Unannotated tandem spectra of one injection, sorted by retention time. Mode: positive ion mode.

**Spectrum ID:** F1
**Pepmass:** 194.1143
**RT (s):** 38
# m/z;relative abundance [%]
115.9970;34
116.9676;21
130.9973;31
134.0057;29
135.0446;100
136.0456;31
148.9153;36
149.8756;47
151.9484;32
165.0775;51
168.0915;29
170.9785;25
171.9447;26
182.1022;45
188.9880;47
190.9781;22
191.1080;30

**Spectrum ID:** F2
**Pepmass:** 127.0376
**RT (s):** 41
# m/z;relative abundance [%]
80.9927;3
81.0340;12
82.0658;2
84.9571;27
102.9704;4
105.0664;4
108.0460;7
109.9872;4
127.0381;100

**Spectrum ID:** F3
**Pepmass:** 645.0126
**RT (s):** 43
# m/z;relative abundance [%]
194.9310;63
204.0658;63
204.0832;54
245.9310;87
252.9205;43
262.0416;48
311.0633;44
344.9823;48
346.0286;33
346.8827;43
349.0342;50
355.9342;41
365.9523;57
375.9031;37
383.0313;31
387.3063;57
390.8562;57
395.1921;43
399.9381;52
414.2653;31
451.1140;31
460.0303;50
466.5668;63
468.7969;56
492.8481;31
504.3474;43
516.4456;56
545.9017;59
546.9725;35
557.7842;35
569.9637;41
570.9443;33
600.9565;35
607.1467;31
614.6791;31
645.0153;100

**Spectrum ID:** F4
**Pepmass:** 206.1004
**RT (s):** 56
# m/z;relative abundance [%]
101.0290;2
116.9711;2
118.0646;10
132.0824;13
140.9953;2
142.0661;5
144.0476;4
144.0833;16
146.0611;34
147.0616;6
159.0900;11
170.0580;4
184.1598;2
188.0695;100
189.0736;12

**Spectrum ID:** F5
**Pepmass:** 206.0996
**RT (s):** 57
# m/z;relative abundance [%]
115.0512;2
117.0603;3
118.0641;12
132.0809;9
142.0645;4
144.0802;14
145.0825;3
146.0609;36
147.0647;4
159.0758;3
159.0926;7
160.0788;4
170.0605;5
186.9983;3
188.0706;100
189.0758;23
206.1001;2

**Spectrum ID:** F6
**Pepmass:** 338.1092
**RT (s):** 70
# m/z;relative abundance [%]
123.9960;13
130.0663;71
135.0021;9
140.0695;9
170.9725;8
179.1039;8
187.0278;7
189.0063;7
191.0232;8
192.9825;7
208.9606;7
239.0220;11
257.1277;9
277.0707;9
284.0228;9
292.9767;9
296.9514;12
318.1642;9
320.1058;9
331.2180;10
334.9677;6
336.4132;7
338.1089;100

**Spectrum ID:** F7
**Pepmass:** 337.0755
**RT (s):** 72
# m/z;relative abundance [%]
81.0315;27
130.0659;100
131.0742;32
140.0695;29
169.0386;27
188.0772;25
196.0122;26
202.0265;29
208.9766;19
232.0256;20
245.0251;19
269.0953;35
269.8536;20
270.0198;38
270.7544;23
273.0059;23
274.9707;24
290.9630;21
299.0753;32
307.9328;31
313.1901;23
316.8575;30
319.0213;30
319.1276;23
331.2133;19
333.0343;33
335.0087;19
335.2561;31

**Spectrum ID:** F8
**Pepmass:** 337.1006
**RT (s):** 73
# m/z;relative abundance [%]
117.0005;1
130.0653;12
131.0719;2
153.0908;2
165.9629;2
176.0689;2
179.0203;2
180.0325;2
184.9187;2
197.0136;2
216.0040;2
222.1135;3
225.0229;2
231.0414;1
237.0076;2
256.9742;3
260.1276;2
260.9603;3
261.0296;1
273.0002;1
288.9615;2
290.9813;2
294.1373;2
298.9167;2
299.9467;3
300.1338;2
301.0491;2
314.3831;2
337.1037;100

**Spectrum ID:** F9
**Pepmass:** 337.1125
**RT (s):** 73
# m/z;relative abundance [%]
84.0805;10
123.0726;17
130.0646;100
132.0988;16
140.9922;18
142.9570;11
147.0479;13
165.9706;10
169.1071;12
173.1275;14
176.9341;12
207.1446;19
214.8952;12
215.0550;12
231.1276;21
235.0244;19
236.1211;15
236.1363;17
240.1119;15
243.0217;17
243.8807;16
245.1082;10
250.1107;10
268.8772;17
268.9822;20
304.9657;16
305.1308;11
314.9211;11
327.9121;11
329.1996;14
335.2188;19

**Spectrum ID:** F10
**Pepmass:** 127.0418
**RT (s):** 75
# m/z;relative abundance [%]
82.0656;8
84.9597;100
84.9988;17
85.0260;13
102.9691;14
103.9726;10
109.0247;13
110.0708;8
120.9803;6

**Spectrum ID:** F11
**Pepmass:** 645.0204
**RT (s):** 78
# m/z;relative abundance [%]
82.9430;59
149.0077;54
221.1085;51
254.9175;54
260.8571;54
292.1259;43
313.0575;46
374.4280;84
380.3787;57
421.2682;95
429.8199;54
444.9382;65
454.0345;65
464.7516;49
467.8836;54
473.1413;100
484.0093;59
495.0562;51
507.1821;51
508.1762;43
511.1652;51
516.1047;86
532.6822;81
536.0366;54
548.6541;59
549.0434;62
561.1967;59
587.2326;73
598.8488;89
609.2870;51

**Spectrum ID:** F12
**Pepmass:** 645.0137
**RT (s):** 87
# m/z;relative abundance [%]
147.0428;43
177.0221;25
258.9696;24
320.9561;39
343.2290;39
385.1843;29
390.9931;63
417.0641;26
426.4579;44
429.7642;47
440.2791;33
463.1295;22
465.0745;31
468.7224;22
470.1541;24
472.9378;22
479.3932;31
492.3667;28
494.9124;29
507.1336;39
535.9708;24
550.0166;50
555.9733;39
579.9138;46
582.8606;33
597.7790;47
599.8558;26
645.0082;100

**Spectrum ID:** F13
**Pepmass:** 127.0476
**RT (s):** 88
# m/z;relative abundance [%]
83.0836;9
84.9585;100
99.0010;13
102.9678;44
103.9543;8
108.0454;13
109.0305;11
116.9711;13
123.9799;13

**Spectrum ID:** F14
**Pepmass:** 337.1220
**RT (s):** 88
# m/z;relative abundance [%]
81.0263;68
106.0686;58
120.0813;45
129.0649;53
139.0017;76
151.0367;50
159.1181;55
168.9446;55
183.0007;63
188.0655;63
203.0496;55
230.9808;74
250.9410;50
262.9167;71
266.9045;92
281.1531;100
288.9588;58
311.0609;53
315.0167;50
327.9117;47
331.1719;42
332.9148;61
335.1536;47

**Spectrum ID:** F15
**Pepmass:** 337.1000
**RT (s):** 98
# m/z;relative abundance [%]
127.0409;28
130.0660;100
138.0331;21
152.0310;13
158.9940;16
159.9943;17
162.9216;13
174.0226;50
183.8076;19
188.1625;20
196.0929;24
207.9228;24
216.0328;16
226.0432;22
228.9053;15
236.9802;24
242.9847;23
255.0447;14
264.0228;21
282.9517;15
297.8623;16
298.8155;14
299.6897;19
312.9260;17
314.1937;16
325.9670;29
330.1064;19
331.1501;28
335.1176;14
335.2242;44

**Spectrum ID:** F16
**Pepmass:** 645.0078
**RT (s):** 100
# m/z;relative abundance [%]
92.0466;27
177.0084;18
265.1087;37
285.2986;24
288.2378;18
326.9876;43
355.8674;51
366.0813;20
397.9119;32
426.9137;26
429.8616;20
436.4610;19
457.4753;20
461.3796;40
469.5414;26
474.8145;28
495.0928;20
509.5000;20
516.4460;33
522.4706;31
529.3257;21
538.0995;22
544.2336;17
552.0861;20
564.9238;17
569.8997;29
645.0082;100

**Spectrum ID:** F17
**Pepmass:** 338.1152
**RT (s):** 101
# m/z;relative abundance [%]
83.0479;10
112.0474;6
119.0515;7
130.0658;100
144.0786;7
161.0168;9
162.9722;11
176.0710;12
182.0671;7
182.9973;8
186.0754;8
188.0005;7
192.9810;6
199.1097;10
217.0371;10
231.0341;8
235.1144;7
240.9504;8
245.0367;11
252.1117;9
253.0709;7
264.0454;11
275.0660;16
287.0787;8
295.1047;10
300.0010;13
306.0924;7
320.1089;7
320.7151;9
320.8799;9

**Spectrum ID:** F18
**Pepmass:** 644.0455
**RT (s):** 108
# m/z;relative abundance [%]
141.0677;23
204.0861;52
208.9737;35
276.9846;38
302.8459;23
328.0179;23
337.0264;27
370.9095;42
380.4339;35
385.1505;38
386.0377;24
397.0193;48
401.0033;32
411.9209;35
424.8562;25
426.9710;46
444.4822;35
462.5158;41
478.8482;31
490.9836;41
491.4884;30
501.0617;37
503.5561;32
527.1201;25
549.2569;24
565.6033;37
570.1924;35
624.0087;38
627.3290;28
640.9955;100
641.1890;34
641.4955;27
642.1270;34

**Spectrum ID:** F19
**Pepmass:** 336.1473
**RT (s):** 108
# m/z;relative abundance [%]
130.0546;63
131.0000;54
131.0122;59
146.0581;100
147.0438;50
147.0902;72
163.0038;35
191.9655;59
192.0623;41
200.9426;37
212.9828;39
261.0182;48
282.1544;67
297.1741;67
308.9548;59
313.9185;89

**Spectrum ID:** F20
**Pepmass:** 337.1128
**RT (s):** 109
# m/z;relative abundance [%]
97.9916;67
106.0727;59
130.0413;59
130.0634;80
131.9374;62
159.0028;62
160.9969;49
163.0466;64
168.0750;69
177.0506;62
189.0470;49
205.0198;49
221.2217;62
224.8855;90
234.1007;72
261.0592;72
263.0344;64
274.1378;80
283.8997;54
288.1352;49
289.1336;72
292.1353;51
298.0304;51
302.0320;69
302.1428;51
303.0290;100
305.0695;72
307.1351;56
308.0677;51
314.2216;51
329.7819;62
335.2196;77

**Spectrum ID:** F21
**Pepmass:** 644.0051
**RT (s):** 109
# m/z;relative abundance [%]
204.0804;6
245.1118;6
302.0965;6
315.8654;9
319.9908;13
321.9163;7
336.1089;5
354.9547;8
362.3854;7
364.0502;6
364.8565;5
372.4148;8
374.9236;5
376.1254;8
384.9942;7
390.2460;9
391.0428;8
407.0049;8
427.0544;6
438.9973;8
458.0081;5
463.0345;7
467.7327;8
477.9885;6
486.8007;5
512.0933;6
512.4525;6
527.8008;7
556.6188;6
561.0426;7
567.4448;10
576.9573;7
598.9510;7
607.3956;7
642.4197;5
644.0142;100

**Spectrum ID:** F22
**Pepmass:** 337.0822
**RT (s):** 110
# m/z;relative abundance [%]
121.0981;71
139.0492;82
147.1086;76
149.0148;71
156.0743;56
165.9948;59
177.0107;88
203.0163;94
211.1415;82
217.0523;47
218.0343;79
219.0863;88
222.0578;65
242.1485;65
242.9458;50
247.1486;56
250.9283;62
254.0174;53
271.1926;82
284.0976;74
292.8966;56
301.2188;91
302.9395;74
321.8647;79
331.1962;50
331.8673;62
335.1132;100
335.2145;50

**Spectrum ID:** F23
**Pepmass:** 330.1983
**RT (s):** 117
# m/z;relative abundance [%]
86.0955;57
100.0430;11
113.0702;10
116.0583;11
116.0732;12
127.0571;15
130.0916;10
147.0443;21
149.0580;39
155.1480;10
156.0753;47
173.1288;10
187.1044;20
195.1121;21
198.9851;12
201.1278;10
209.0801;12
211.1431;100
215.1137;12
223.1110;9
225.1282;17
231.0858;11
244.0049;18
250.9321;9
269.7880;19
272.7046;16
274.1556;51
274.3277;12
289.1625;12
313.1758;10
313.2480;13
320.8198;15
325.9803;11
328.0335;15
328.6879;12
330.1956;35

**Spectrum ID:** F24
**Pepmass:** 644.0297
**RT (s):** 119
# m/z;relative abundance [%]
178.0726;36
179.9987;62
186.9691;44
208.0739;42
255.1121;32
293.9853;46
301.0336;66
335.2172;36
341.1367;38
343.0319;58
352.9456;46
365.2072;44
381.2194;44
410.1423;56
420.9185;46
422.4489;52
428.0491;40
429.3351;48
430.0587;50
436.8342;46
439.4041;44
445.7685;58
472.0703;44
495.9843;52
504.7262;54
516.9518;58
533.0764;38
548.6324;48
554.9780;44
581.8332;38
582.2717;42
602.0175;100
602.8807;50
620.1402;42
620.9854;52
641.0255;56

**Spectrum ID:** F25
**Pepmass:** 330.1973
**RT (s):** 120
# m/z;relative abundance [%]
86.0963;84
87.0898;10
91.0708;15
98.0604;21
110.0700;20
126.0522;42
140.0829;11
145.0506;20
149.0562;30
155.1590;11
156.0776;100
157.0816;21
158.0272;10
159.1123;10
169.1359;28
182.0677;17
182.9249;11
183.1498;71
184.1559;22
195.1125;47
196.9436;11
203.9886;10
208.0252;10
209.0382;14
211.1422;58
214.9595;13
215.1368;23
220.0125;10
225.1270;14
251.1546;10
265.1216;11
274.1578;83
288.9947;15
294.1834;31
312.1923;19
330.1990;18

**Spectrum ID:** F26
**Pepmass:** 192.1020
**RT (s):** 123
# m/z;relative abundance [%]
133.0643;5
135.0459;20
149.9518;4
150.0885;5
150.9362;6
167.9692;4
177.0445;4
185.9600;5
186.9685;6
188.9997;3
192.0998;100

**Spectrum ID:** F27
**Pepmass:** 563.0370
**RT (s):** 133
# m/z;relative abundance [%]
110.0768;8
175.0317;7
177.0087;7
177.0563;6
177.1335;7
197.1294;6
225.1591;6
249.1077;6
258.9436;7
263.1350;6
265.0607;9
271.0304;14
283.9712;6
293.0125;100
293.9809;10
294.0260;17
311.0149;11
327.1410;6
328.0896;6
330.0681;6
334.1127;9
360.9576;6
363.0122;8
367.9868;7
412.2710;9
421.9734;9
424.9819;8
440.1841;6
449.5272;7
458.0430;6
486.4074;8
492.0917;6
500.0236;6
504.0848;10
558.4698;8
560.8283;7

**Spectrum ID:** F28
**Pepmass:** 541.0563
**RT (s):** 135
# m/z;relative abundance [%]
116.0259;6
122.0338;7
154.9218;5
156.0107;79
157.0173;6
158.0080;6
195.0282;10
264.9307;5
271.0273;100
272.0347;15
273.0270;5
275.0307;5
291.0754;8
299.1904;5
309.0692;5
329.6947;8
330.0901;6
337.2112;10
345.0045;5
346.0048;5
364.1141;8
372.4521;7
380.2798;6
386.1331;7
399.1503;6
428.0512;5
430.8395;5
433.1762;5
439.1125;5
444.1020;5
446.1916;5
452.3102;9
465.0541;5
485.8537;6
513.8771;6
526.2333;6

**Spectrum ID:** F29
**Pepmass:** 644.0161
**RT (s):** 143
# m/z;relative abundance [%]
87.0421;8
97.0275;8
131.0658;8
152.0496;11
191.0168;9
203.1022;8
212.0585;8
221.0992;12
232.9335;8
240.0893;8
241.1296;9
243.0166;8
301.2781;9
356.0512;9
382.6589;8
395.1957;11
395.9360;8
399.9715;11
414.1122;8
418.9846;11
461.5413;8
470.9033;7
499.0906;9
502.1095;10
513.3616;8
516.6666;7
527.7245;11
535.1281;8
550.4246;12
583.9209;8
589.1627;10
590.5809;10
613.2106;8
615.4402;9
626.2134;10
644.0118;100

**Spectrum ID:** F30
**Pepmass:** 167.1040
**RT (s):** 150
# m/z;relative abundance [%]
84.9597;59
102.9582;7
102.9733;20
109.0658;8
111.0825;8
115.9676;6
116.9541;8
120.0822;6
120.9734;7
125.9867;17
128.0259;14
136.0781;6
142.9796;8
143.9967;39
151.0099;8
154.0687;8
155.0680;9
156.0323;11
162.0006;21
167.1040;100

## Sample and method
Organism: Homo sapiens
Acquired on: impact
Run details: method: C18 reverse phase, ESI positive, Maxis Impact HD; time: day 12; material: feces; extract: ethanol-water (9:1); clinical group: healthy
Project: Malawi Legume Study
